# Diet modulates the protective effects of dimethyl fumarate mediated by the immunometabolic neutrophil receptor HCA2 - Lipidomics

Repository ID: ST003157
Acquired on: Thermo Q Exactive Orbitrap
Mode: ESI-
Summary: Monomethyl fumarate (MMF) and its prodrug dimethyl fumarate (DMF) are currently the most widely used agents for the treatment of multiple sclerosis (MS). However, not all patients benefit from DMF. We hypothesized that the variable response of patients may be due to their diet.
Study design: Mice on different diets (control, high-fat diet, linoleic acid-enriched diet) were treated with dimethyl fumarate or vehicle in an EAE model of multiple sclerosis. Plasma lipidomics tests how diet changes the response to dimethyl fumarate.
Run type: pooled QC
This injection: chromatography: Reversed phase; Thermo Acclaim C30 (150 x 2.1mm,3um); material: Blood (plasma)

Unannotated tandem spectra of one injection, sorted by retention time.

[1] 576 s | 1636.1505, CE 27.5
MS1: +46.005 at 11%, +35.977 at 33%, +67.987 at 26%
<pre>
255.2329:65
260.0378:13
279.2336:25
281.2494:14
305.2486:100
329.2486:72
358.0890:15
525.0490:15
528.1683:15
750.8907:14
768.5508:22
792.5607:19
855.5042:18
1074.5594:16
</pre>

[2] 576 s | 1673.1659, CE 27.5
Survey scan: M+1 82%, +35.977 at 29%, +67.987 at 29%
<pre>
124.7673:39
143.5455:40
163.4571:51
168.7777:46
169.8522:60
171.6680:46
202.4481:58
205.2571:55
215.0178:70
266.5419:65
284.2679:70
717.1078:73
1020.5024:82
1536.8147:100
</pre>

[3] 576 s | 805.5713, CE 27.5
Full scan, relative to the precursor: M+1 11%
<pre>
65.9017:27
75.9177:30
91.9772:100
108.0571:29
151.8916:33
279.2333:67
280.2377:53
281.2406:83
296.2215:32
299.2309:33
484.0406:40
</pre>

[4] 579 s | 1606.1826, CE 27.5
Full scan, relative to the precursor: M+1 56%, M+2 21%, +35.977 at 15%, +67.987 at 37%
<pre>
111.6267:11
117.7259:10
179.4303:17
212.5231:15
225.5234:16
241.2182:37
242.2209:19
255.2340:33
261.9184:16
288.2926:100
329.2495:72
402.9912:21
830.3716:26
1169.1451:28
</pre>

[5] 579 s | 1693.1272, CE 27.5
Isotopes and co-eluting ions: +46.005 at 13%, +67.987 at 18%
<pre>
152.9968:7
223.0019:9
241.0123:36
283.2642:41
284.2682:9
303.2328:45
304.2371:11
419.2579:22
420.2579:7
581.3100:14
582.3096:6
599.3202:7
885.5511:100
886.5546:71
</pre>

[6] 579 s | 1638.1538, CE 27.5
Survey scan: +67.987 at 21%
<pre>
152.9968:5
223.0012:4
241.0115:16
255.2333:4
279.2328:3
283.2646:23
303.2330:25
305.2481:12
329.2489:5
419.2595:15
581.3099:13
599.3173:6
885.5502:100
886.5477:7
</pre>

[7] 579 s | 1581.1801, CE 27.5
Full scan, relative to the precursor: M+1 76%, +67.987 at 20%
<pre>
199.7395:9
227.6031:11
241.2186:40
251.5522:10
255.2347:36
279.2328:20
287.2854:16
288.2929:83
305.2490:100
360.2594:14
419.9754:14
484.1044:15
737.5807:27
768.5574:31
</pre>

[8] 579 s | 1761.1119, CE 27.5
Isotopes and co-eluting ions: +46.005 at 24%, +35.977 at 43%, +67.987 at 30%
<pre>
139.7162:6
140.4761:6
152.9965:9
216.0749:9
223.0026:8
233.5666:9
241.0131:21
283.2657:21
303.2339:23
331.9353:9
696.1567:10
885.5535:100
886.5547:57
1394.6656:12
</pre>

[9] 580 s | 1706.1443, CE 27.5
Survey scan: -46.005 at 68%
<pre>
135.6517:14
213.8371:17
233.7639:18
241.0120:35
258.3034:17
283.2642:33
303.2335:34
334.3011:23
419.2596:31
885.5530:100
886.5574:91
1126.7300:26
1174.3953:28
1481.3694:27
</pre>

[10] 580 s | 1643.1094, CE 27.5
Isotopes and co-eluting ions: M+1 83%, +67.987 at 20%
<pre>
224.4943:11
241.0122:19
248.1847:12
283.2654:27
303.2331:24
349.9364:13
356.8184:14
414.9195:12
419.2569:21
527.9849:16
536.2597:15
761.9030:19
885.5554:100
1341.1671:20
</pre>

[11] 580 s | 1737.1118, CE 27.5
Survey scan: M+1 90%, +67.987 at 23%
<pre>
128.1135:4
146.4601:4
151.9399:5
152.9965:6
191.7775:5
241.0125:17
283.2639:23
303.2342:20
328.2292:6
419.2599:14
556.7871:11
581.3107:9
677.7689:8
885.5496:100
</pre>

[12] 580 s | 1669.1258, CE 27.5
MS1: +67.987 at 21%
<pre>
152.9968:5
223.0025:4
241.0118:25
283.2643:26
297.0389:4
303.2329:26
419.2560:13
581.3085:16
599.3207:3
805.1739:3
885.5505:100
885.7241:4
886.5460:4
1462.0830:3
</pre>

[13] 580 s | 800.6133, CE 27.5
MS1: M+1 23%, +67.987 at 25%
<pre>
91.9728:82
91.9792:40
241.2178:35
242.2214:28
250.1329:16
288.2926:87
289.2960:100
290.2985:58
291.3010:18
329.8354:13
472.8072:15
643.1639:15
777.4033:15
779.9321:14
</pre>

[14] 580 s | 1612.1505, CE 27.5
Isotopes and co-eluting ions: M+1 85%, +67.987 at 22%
<pre>
151.3087:7
172.3008:6
244.7592:8
255.2329:31
279.2332:27
305.2488:100
310.7367:11
317.9615:9
328.2281:9
349.6061:11
768.5513:32
</pre>

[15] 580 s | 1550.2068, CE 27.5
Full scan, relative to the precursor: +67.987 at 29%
<pre>
119.3600:18
145.4033:18
228.2352:29
241.2180:31
242.9675:28
268.4759:28
288.2926:100
413.6878:36
477.0545:37
978.5872:46
</pre>

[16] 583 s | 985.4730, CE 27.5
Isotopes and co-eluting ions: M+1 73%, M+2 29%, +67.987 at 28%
<pre>
71.0320:19
90.0623:16
91.9718:69
91.9783:100
111.0984:15
127.9529:15
149.1057:15
269.7982:20
451.3311:20
</pre>

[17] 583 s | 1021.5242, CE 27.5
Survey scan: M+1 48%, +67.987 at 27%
<pre>
91.9747:42
96.9654:8
187.8447:10
241.0131:43
283.2646:40
303.2331:32
419.2553:11
581.3053:14
741.0272:11
885.5555:100
</pre>

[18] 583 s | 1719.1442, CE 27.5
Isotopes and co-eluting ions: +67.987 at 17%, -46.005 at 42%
<pre>
152.9965:12
241.0105:15
241.8310:12
283.2663:30
303.2339:29
309.6942:12
310.2024:13
419.2599:19
546.1935:15
672.7125:19
686.0078:18
885.5502:100
886.5580:57
973.7369:19
</pre>

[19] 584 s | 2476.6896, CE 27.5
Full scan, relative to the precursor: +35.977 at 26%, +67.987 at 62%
<pre>
172.5393:13
196.1140:14
241.0120:39
294.5684:17
303.2322:21
524.2719:21
813.9576:23
885.5511:100
886.5696:29
1042.3823:27
1262.4373:25
</pre>

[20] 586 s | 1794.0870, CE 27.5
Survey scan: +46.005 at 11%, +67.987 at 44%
<pre>
241.0111:27
257.9319:22
283.2638:21
303.2347:32
419.2572:29
605.0227:25
612.6309:20
753.3720:24
885.5490:100
886.5588:60
989.8600:25
1117.7413:22
1132.5045:21
1349.5096:22
</pre>

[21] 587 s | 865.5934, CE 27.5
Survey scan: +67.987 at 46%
<pre>
68.0288:12
91.9753:62
112.1396:13
112.9870:100
184.1342:13
193.8497:15
202.9887:14
568.8574:15
</pre>

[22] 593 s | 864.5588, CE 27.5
<pre>
91.9771:100
241.0128:45
277.6978:34
279.2340:31
280.2383:54
281.2397:56
283.2647:71
284.2688:61
308.1761:35
495.5977:31
567.7462:32
673.8201:30
779.6678:47
864.5591:85
</pre>

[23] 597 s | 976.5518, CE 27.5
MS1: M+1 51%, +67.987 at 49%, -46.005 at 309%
<pre>
91.9724:33
91.9783:29
96.9800:14
112.9870:100
128.9669:15
550.0678:18
880.7039:16
</pre>

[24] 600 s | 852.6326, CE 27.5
<pre>
78.9594:19
91.9758:20
168.0441:44
231.2121:6
255.2331:66
281.2475:15
283.2654:7
285.2601:27
301.2173:11
303.2323:21
329.2486:100
480.3103:15
506.3155:5
792.6151:76
</pre>

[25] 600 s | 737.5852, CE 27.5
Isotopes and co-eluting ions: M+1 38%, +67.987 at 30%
<pre>
77.9888:8
91.9727:30
91.9788:23
96.9345:9
219.0926:10
241.2173:46
288.2933:100
334.8291:10
642.3834:11
</pre>

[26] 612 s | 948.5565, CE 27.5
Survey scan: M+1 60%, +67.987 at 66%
<pre>
91.9728:46
91.9791:22
95.9642:10
112.9870:100
240.2120:13
347.4114:14
448.4367:14
464.7971:13
473.3997:15
490.2786:14
681.4780:14
</pre>

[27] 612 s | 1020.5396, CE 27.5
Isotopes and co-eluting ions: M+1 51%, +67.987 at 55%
<pre>
91.9774:14
100.9588:12
112.9871:100
823.2872:16
</pre>

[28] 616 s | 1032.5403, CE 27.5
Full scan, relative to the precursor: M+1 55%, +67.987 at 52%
<pre>
91.9774:20
112.9872:100
127.8731:6
180.9731:10
193.1052:7
248.1864:7
420.9748:6
</pre>

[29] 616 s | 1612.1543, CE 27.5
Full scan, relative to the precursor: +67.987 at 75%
<pre>
170.8459:10
226.2675:9
255.2331:29
297.1426:11
305.2495:100
306.2524:26
325.6546:10
509.2200:12
646.2226:13
655.3642:13
682.5264:13
768.5602:18
769.5602:16
1229.1089:13
</pre>

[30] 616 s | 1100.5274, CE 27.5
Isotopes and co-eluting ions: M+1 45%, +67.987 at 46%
<pre>
91.9755:32
112.9871:100
143.1550:8
180.9751:10
191.9886:9
216.0032:8
248.9615:9
349.0918:10
760.9102:11
771.0928:10
826.4619:11
</pre>

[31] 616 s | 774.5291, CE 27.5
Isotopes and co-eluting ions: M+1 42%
<pre>
91.9771:26
139.9069:6
167.9491:6
200.2409:6
250.1378:7
252.1662:6
255.2327:29
281.2484:100
281.2964:7
315.3328:6
491.8405:7
493.7321:7
552.0005:6
576.6064:7
</pre>

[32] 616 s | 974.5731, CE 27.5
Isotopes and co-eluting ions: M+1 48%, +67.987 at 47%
<pre>
75.0768:14
91.9746:79
97.0406:13
112.9870:100
194.8782:17
434.9763:16
590.0454:20
645.8250:17
</pre>

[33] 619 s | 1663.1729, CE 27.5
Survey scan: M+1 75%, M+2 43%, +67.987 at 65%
<pre>
185.4382:14
255.2332:36
257.7216:17
283.2660:38
305.2495:100
327.2326:56
581.2261:25
719.7538:23
840.9765:23
867.4215:27
1097.8568:23
1217.3850:23
1401.6307:29
</pre>

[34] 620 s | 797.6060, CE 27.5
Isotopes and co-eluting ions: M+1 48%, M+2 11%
<pre>
90.0229:6
91.9722:13
91.9784:23
124.8781:9
168.1118:7
241.2177:23
264.2019:8
288.2928:100
709.5365:10
726.5836:8
740.0026:8
</pre>

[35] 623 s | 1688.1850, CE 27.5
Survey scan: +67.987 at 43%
<pre>
161.2725:28
183.5384:34
195.9867:31
200.6834:32
205.4438:31
215.1720:32
230.7827:39
236.5256:34
260.4500:33
283.2664:55
305.2490:100
327.2319:68
333.2356:39
558.4435:47
</pre>

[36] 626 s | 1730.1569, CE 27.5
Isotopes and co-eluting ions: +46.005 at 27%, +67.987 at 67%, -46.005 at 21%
<pre>
120.5725:51
144.9202:57
154.2555:47
295.0875:65
307.4474:73
316.6428:68
540.4858:87
541.2305:100
902.2651:99
1219.6003:87
</pre>

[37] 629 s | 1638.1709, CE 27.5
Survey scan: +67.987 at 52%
<pre>
140.8777:10
162.4678:8
209.9626:11
255.2334:49
281.2480:100
282.2518:24
283.2388:15
283.2667:28
327.2326:69
374.9360:11
482.2668:12
744.5559:21
818.5775:22
833.4590:15
</pre>

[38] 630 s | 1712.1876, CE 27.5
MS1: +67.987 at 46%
<pre>
147.3243:19
152.7080:26
187.8707:26
204.5482:25
244.8800:30
254.0529:27
275.5910:32
283.2657:74
286.4400:32
301.2008:32
327.2330:100
328.2369:47
1396.3041:41
</pre>

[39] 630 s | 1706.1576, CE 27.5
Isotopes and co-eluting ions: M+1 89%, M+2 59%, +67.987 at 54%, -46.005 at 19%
<pre>
168.5288:46
190.6049:59
251.3136:56
264.7984:63
558.4322:69
667.2979:74
814.2049:93
1073.8936:78
1688.8744:100
</pre>

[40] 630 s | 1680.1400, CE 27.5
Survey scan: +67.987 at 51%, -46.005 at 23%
<pre>
120.0608:38
138.8297:45
171.4330:47
309.9765:79
580.2551:92
766.2938:77
978.7759:81
1268.9199:89
1492.1807:86
1668.0175:100
</pre>

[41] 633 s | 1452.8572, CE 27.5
<pre>
306.0817:100
309.7776:20
1304.5333:27
1452.8571:72
</pre>

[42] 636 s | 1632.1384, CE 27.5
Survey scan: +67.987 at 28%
<pre>
112.9872:100
157.4039:6
186.3828:5
201.7767:4
255.2335:27
281.2486:57
744.5559:19
885.0892:9
1038.4895:9
</pre>

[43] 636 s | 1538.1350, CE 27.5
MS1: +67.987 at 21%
<pre>
140.0875:5
155.1981:5
194.0497:5
227.2023:10
255.2332:100
255.2573:7
281.2485:69
351.0502:5
456.8691:6
480.3041:7
590.7546:5
718.5363:17
744.5580:20
850.7450:5
</pre>

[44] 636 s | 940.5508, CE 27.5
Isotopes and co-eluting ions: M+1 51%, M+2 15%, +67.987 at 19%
<pre>
66.9430:5
91.9747:19
92.9359:4
112.9871:100
124.0522:5
282.1302:5
565.2321:6
</pre>

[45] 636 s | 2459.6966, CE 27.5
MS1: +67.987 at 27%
<pre>
179.7539:52
201.5484:52
215.8904:55
228.6036:61
325.9120:69
403.5679:77
411.6296:75
511.8024:76
833.4381:72
1181.4138:96
1243.3092:100
</pre>

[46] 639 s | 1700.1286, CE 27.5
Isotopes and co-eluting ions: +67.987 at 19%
<pre>
153.2088:55
198.7482:71
242.1019:65
250.0328:72
530.4764:89
549.2446:91
635.0887:97
926.6487:100
</pre>

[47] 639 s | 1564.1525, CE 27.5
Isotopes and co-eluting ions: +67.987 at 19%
<pre>
168.0440:2
224.0701:2
255.2334:32
281.2489:100
462.2973:1
480.3098:6
744.5560:37
</pre>

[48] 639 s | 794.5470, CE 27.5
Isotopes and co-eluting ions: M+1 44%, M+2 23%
<pre>
56.9706:3
76.9489:3
91.9766:11
211.0638:3
255.2330:32
276.8526:4
281.2176:5
281.2487:100
303.2336:7
480.3121:5
617.9660:4
744.5541:4
</pre>

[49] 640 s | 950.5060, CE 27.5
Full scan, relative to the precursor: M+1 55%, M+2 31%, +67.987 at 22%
<pre>
81.9252:23
91.9724:53
91.9783:49
102.9500:48
146.9402:100
190.9290:35
230.9121:29
249.8537:28
352.3364:30
635.1682:28
</pre>

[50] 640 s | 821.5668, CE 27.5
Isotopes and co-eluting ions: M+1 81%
<pre>
61.9883:100
62.0712:3
91.9729:13
91.9790:7
138.0272:4
197.0999:4
281.2494:13
282.2518:9
417.3589:4
421.3503:4
</pre>

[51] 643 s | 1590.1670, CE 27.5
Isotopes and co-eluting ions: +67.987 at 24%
<pre>
168.0437:1
224.0702:2
253.2176:1
255.2335:13
279.1465:1
281.2490:100
358.1806:1
383.3545:1
480.3109:2
506.3253:4
688.3655:1
744.5527:14
770.5719:17
1227.1049:1
</pre>

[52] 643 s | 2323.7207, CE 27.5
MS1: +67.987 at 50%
<pre>
168.0435:2
253.2185:2
255.2332:32
281.2488:100
282.2523:7
480.3104:4
578.1905:2
729.5085:2
744.5560:53
745.5601:9
751.6627:2
787.6058:2
1797.7751:2
2201.2048:2
</pre>

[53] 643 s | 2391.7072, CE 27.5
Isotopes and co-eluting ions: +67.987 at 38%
<pre>
204.0901:11
214.8588:13
219.5825:14
220.6042:12
248.1952:11
255.2332:40
281.2228:14
281.2485:100
470.3960:17
477.6766:14
744.5528:42
1384.4988:20
1677.3378:20
1693.6648:21
</pre>

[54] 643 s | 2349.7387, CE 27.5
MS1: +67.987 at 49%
<pre>
255.2332:17
275.1523:3
281.2177:4
281.2489:100
282.2533:7
299.7411:3
352.7276:3
463.0779:4
733.8086:4
744.5548:26
745.5576:4
766.3350:4
770.5726:13
1056.2955:5
</pre>

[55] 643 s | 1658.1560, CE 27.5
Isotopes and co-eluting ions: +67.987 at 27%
<pre>
156.2554:29
170.9694:25
189.8924:30
194.1057:36
252.7440:35
281.2495:100
304.2415:41
</pre>

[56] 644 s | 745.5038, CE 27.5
<pre>
78.9592:1
91.9741:2
168.0441:6
224.0699:3
253.2174:3
254.2213:2
255.2333:38
256.2365:24
281.2487:100
282.2520:79
284.2676:1
462.3008:1
480.3111:2
481.3160:3
</pre>

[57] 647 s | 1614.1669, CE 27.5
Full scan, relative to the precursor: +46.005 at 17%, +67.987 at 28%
<pre>
168.0439:4
253.2188:5
255.2333:30
259.2433:5
281.2180:5
281.2490:100
283.2646:37
303.2332:96
480.3122:5
508.3427:9
614.2410:4
744.5556:34
794.5718:27
1212.3861:4
</pre>

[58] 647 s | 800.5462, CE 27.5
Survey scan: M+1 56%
<pre>
91.9765:16
102.8950:2
198.0166:2
230.2004:2
279.2020:4
279.2331:100
283.2642:34
800.5522:4
</pre>

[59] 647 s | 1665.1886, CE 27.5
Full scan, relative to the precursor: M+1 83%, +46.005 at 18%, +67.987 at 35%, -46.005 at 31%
<pre>
134.5983:3
149.5278:3
259.2409:6
264.7396:4
283.2647:47
284.2693:7
303.2330:100
304.2363:24
310.0532:5
400.4087:4
508.3421:10
794.5711:17
795.5760:23
1038.6436:5
</pre>

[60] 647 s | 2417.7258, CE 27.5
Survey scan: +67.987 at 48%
<pre>
193.5025:57
281.2505:100
299.3794:63
433.0540:59
481.7041:59
512.1553:63
532.9197:72
1053.6910:88
1671.3545:80
</pre>

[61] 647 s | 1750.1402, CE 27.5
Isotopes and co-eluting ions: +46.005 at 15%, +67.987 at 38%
<pre>
167.6203:73
217.3494:69
232.9685:74
247.6695:88
251.2750:75
328.1440:66
356.9120:78
411.4247:96
510.7685:100
589.0855:90
</pre>

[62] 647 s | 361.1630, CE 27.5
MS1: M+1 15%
<pre>
80.0112:7
82.1027:8
89.1080:7
91.9774:12
139.1180:9
221.1550:57
236.1059:100
293.1770:17
</pre>

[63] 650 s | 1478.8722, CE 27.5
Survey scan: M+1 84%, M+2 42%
<pre>
106.9689:18
142.0190:20
158.0471:34
185.1750:24
306.0829:100
621.4976:24
1171.7753:41
1478.8584:81
</pre>

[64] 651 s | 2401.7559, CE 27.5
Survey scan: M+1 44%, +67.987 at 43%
<pre>
171.8148:10
236.9163:12
255.2329:21
281.2483:100
282.2492:17
287.0527:14
303.2331:56
744.5432:25
794.5678:27
826.7155:20
1022.8882:18
</pre>

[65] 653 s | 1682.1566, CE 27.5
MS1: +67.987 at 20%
<pre>
124.0222:52
129.2943:62
164.6242:74
281.6903:79
319.6396:93
356.5105:91
442.5147:90
478.5612:100
778.6899:98
</pre>

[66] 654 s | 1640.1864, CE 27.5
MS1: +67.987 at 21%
<pre>
255.2338:9
279.2339:13
281.2488:100
282.2519:17
283.2638:36
284.2669:10
303.2327:83
304.2376:20
307.2651:24
508.3436:8
770.5667:22
771.5747:11
794.5709:26
795.5735:20
</pre>

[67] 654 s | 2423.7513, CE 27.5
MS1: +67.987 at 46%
<pre>
170.6629:5
222.0433:7
243.0246:7
248.0487:7
255.2341:13
281.2484:56
283.2642:49
303.2326:100
337.2014:8
508.3393:16
744.5582:33
794.5718:39
</pre>

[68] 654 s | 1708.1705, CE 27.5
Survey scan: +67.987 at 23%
<pre>
123.4120:41
131.8607:45
202.6490:60
204.5662:52
314.9015:69
457.2194:70
516.6254:77
534.8898:92
1181.5687:100
</pre>

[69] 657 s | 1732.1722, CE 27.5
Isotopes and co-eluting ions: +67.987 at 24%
<pre>
215.2593:12
215.7056:13
263.1902:12
283.2653:44
303.2330:100
304.2363:20
306.9725:12
373.2252:13
508.3401:14
794.5787:32
795.5656:21
797.1225:16
988.4011:17
1502.6104:20
</pre>

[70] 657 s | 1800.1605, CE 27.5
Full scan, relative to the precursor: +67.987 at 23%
<pre>
169.5938:52
181.1411:48
192.8250:59
210.7128:55
214.2559:64
303.2351:80
325.1369:73
359.0690:73
530.3807:96
1153.9418:95
1434.3843:100
</pre>

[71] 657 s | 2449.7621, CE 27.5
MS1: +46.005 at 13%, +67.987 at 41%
<pre>
169.3697:13
208.1433:12
242.4350:15
247.3318:16
248.4503:15
281.2486:74
283.2641:45
303.2331:100
307.2638:22
358.0026:15
385.7476:15
794.5706:48
</pre>

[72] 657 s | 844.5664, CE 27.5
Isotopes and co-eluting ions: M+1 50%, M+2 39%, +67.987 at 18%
<pre>
87.9529:4
91.9769:22
281.2485:23
283.2637:40
303.2331:100
307.2635:10
416.1386:5
</pre>

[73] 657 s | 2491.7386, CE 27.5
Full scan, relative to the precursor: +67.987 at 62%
<pre>
176.9708:50
182.3252:51
222.9175:70
303.2346:96
440.2136:70
2081.5745:100
</pre>

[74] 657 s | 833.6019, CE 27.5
<pre>
91.9771:100
255.2341:16
281.2497:44
282.2536:47
283.2502:27
308.2692:29
327.2330:36
328.2394:24
578.0862:13
625.3242:14
</pre>

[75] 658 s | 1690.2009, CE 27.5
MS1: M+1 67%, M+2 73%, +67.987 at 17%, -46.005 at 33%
<pre>
170.3378:32
231.4353:37
278.3438:42
283.2634:56
303.2332:100
329.1139:43
773.7309:48
807.1475:52
1000.8704:52
</pre>

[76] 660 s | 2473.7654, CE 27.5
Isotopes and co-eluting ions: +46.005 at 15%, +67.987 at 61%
<pre>
254.7978:4
259.2406:5
283.2648:43
285.7670:5
303.2330:100
304.2350:6
457.8815:5
508.3409:7
540.4515:4
638.0167:5
794.5723:44
795.5765:10
989.2703:6
1616.9476:8
</pre>

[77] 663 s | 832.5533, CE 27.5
<pre>
91.9724:12
91.9783:9
255.2336:12
279.2333:100
280.2363:87
281.2455:56
282.2515:41
283.2634:30
284.2679:33
307.2646:20
308.2686:28
309.2726:12
327.2335:30
772.5793:9
</pre>

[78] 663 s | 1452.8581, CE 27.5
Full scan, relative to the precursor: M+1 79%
<pre>
306.0836:80
329.2113:43
343.7896:41
744.1830:49
1396.7067:49
1452.8417:100
</pre>

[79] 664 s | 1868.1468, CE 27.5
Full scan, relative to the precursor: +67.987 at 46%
<pre>
136.0736:52
137.0420:56
181.9678:75
461.4803:80
487.5238:98
523.8190:90
579.1384:93
754.7673:96
975.1855:100
</pre>

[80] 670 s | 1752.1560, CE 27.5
<pre>
161.8458:49
167.4115:48
197.1446:53
227.9155:55
283.2683:64
301.1270:65
416.3033:66
417.9076:69
485.2116:72
519.8143:76
584.1914:97
663.2983:78
879.2466:100
1280.0125:91
</pre>

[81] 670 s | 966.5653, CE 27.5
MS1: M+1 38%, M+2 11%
<pre>
91.9733:58
91.9796:15
93.0142:7
105.0518:8
112.9872:100
119.0427:8
351.4174:8
533.8967:8
</pre>

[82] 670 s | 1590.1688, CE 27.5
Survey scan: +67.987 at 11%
<pre>
172.9484:10
255.2331:24
265.8660:13
279.2079:17
279.2332:100
281.2477:92
281.4433:13
283.2646:33
283.9525:13
508.3439:19
521.4178:17
551.2277:14
744.5571:23
770.5720:33
</pre>

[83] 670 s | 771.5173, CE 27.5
<pre>
78.9594:2
91.9737:2
168.0435:5
224.0704:3
279.2330:100
280.2364:74
283.2642:37
284.2675:26
508.3429:2
509.3448:3
</pre>

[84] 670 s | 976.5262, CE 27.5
<pre>
91.9711:28
91.9775:100
102.9498:10
146.9399:42
178.2171:8
184.1874:9
190.9285:11
201.9754:9
353.3450:10
467.5532:10
508.4583:9
508.5713:13
629.8858:12
665.6807:10
</pre>

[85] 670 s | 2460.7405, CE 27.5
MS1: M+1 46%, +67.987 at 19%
<pre>
230.8152:20
241.0134:22
283.2660:29
305.2491:37
392.5995:21
517.8520:21
628.6199:22
823.6255:25
887.5709:100
888.5671:51
1070.9214:25
1224.1024:27
1272.5273:28
1539.2274:30
</pre>

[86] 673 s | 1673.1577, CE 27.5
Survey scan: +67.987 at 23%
<pre>
165.2101:22
241.0127:28
258.9724:21
283.2637:57
305.2477:52
350.3221:29
357.1407:24
581.3138:39
598.9491:33
620.2953:30
831.1456:31
887.5656:100
888.5699:96
1000.2147:37
</pre>

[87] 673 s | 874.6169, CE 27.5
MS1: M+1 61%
<pre>
89.0250:100
91.9721:14
91.9787:12
196.1061:3
216.2284:3
229.0588:3
257.7326:3
279.2325:18
283.2646:8
345.0695:3
429.7928:3
468.2343:3
522.3744:4
816.3119:4
</pre>

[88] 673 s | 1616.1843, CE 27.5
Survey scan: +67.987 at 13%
<pre>
168.0438:2
224.0696:2
279.2332:100
280.2364:23
283.2644:34
284.2675:8
490.3290:1
508.3412:6
509.3438:2
770.5709:23
771.5756:18
</pre>

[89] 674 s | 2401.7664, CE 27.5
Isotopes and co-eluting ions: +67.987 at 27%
<pre>
168.0436:1
224.0704:1
279.2331:100
280.2365:7
283.2326:1
283.2644:35
284.2671:2
490.3293:2
508.3418:6
770.5711:48
771.5746:11
</pre>

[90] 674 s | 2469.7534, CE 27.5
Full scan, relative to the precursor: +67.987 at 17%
<pre>
270.0045:11
279.2334:100
283.2641:29
305.3302:12
423.7209:11
448.3466:11
616.0397:14
621.9684:12
770.5752:67
771.5806:17
792.3989:15
1356.8895:14
1791.7444:15
2352.6113:19
</pre>

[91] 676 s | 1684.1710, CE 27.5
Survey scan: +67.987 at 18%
<pre>
137.1588:7
153.9155:8
191.9892:8
197.6447:10
197.8819:8
218.1017:8
277.3303:9
279.2326:100
283.2633:24
331.7404:9
708.8783:13
770.5720:38
1582.3573:15
</pre>
